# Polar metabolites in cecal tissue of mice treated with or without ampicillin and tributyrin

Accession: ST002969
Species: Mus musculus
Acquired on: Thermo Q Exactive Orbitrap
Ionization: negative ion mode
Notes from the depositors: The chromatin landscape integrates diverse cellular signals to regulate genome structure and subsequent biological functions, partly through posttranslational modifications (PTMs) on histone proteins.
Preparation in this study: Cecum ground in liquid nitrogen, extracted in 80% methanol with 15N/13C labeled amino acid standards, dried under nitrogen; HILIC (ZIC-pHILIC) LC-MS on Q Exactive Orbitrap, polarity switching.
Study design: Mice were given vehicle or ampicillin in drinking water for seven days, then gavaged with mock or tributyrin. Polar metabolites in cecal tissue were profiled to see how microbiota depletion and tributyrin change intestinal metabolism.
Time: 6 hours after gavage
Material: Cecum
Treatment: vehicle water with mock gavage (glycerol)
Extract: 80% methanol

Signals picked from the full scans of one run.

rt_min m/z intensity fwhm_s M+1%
13.93 107.036 2.0e5 6 -
13.93 196.000 1.9e5 17 -
13.93 152.872 1.1e5 17 -
13.93 154.869 7.1e4 15 -
13.93 184.062 5.0e4 58 -
13.93 201.802 3.7e4 23 -
13.93 149.995 3.1e4 39 -
13.93 771.064 1.4e5 10 20
13.93 646.050 9.1e4 12 16
13.93 787.037 6.5e4 10 20
13.96 308.099 1.5e5 15 -
13.96 305.045 1.4e5 25 -
13.96 294.993 9.1e4 15 -
13.96 201.077 3.7e4 13 -
13.96 316.034 2.9e4 11 -
13.96 290.088 2.8e4 8 -
13.99 103.999 1.6e5 86 -
13.99 124.051 6.6e4 10 -
13.99 346.007 3.8e4 17 -
14.00 626.062 8.9e4 29 -
14.02 124.098 4.0e4 6 -
14.03 751.078 1.4e5 27 -
14.03 811.589 4.2e4 21 51
14.05 92.007 5.3e4 193 -
14.05 106.981 4.4e4 15 -
14.05 255.822 3.3e4 10 -
14.06 875.596 3.6e4 19 -
14.09 166.023 9.2e4 59 -
14.09 123.828 8.3e4 13 -
14.09 111.947 6.3e4 17 -
14.09 254.034 4.7e4 36 -
14.09 123.917 4.2e4 10 -
14.09 63.962 3.6e4 15 -
14.09 572.080 1.2e5 15 20
14.09 586.296 6.9e4 17 29
14.09 543.042 5.7e4 13 13
14.09 793.072 4.4e4 13 26
14.12 127.051 1.4e5 17 -
14.12 348.087 9.8e4 17 -
14.12 288.120 7.0e4 15 -
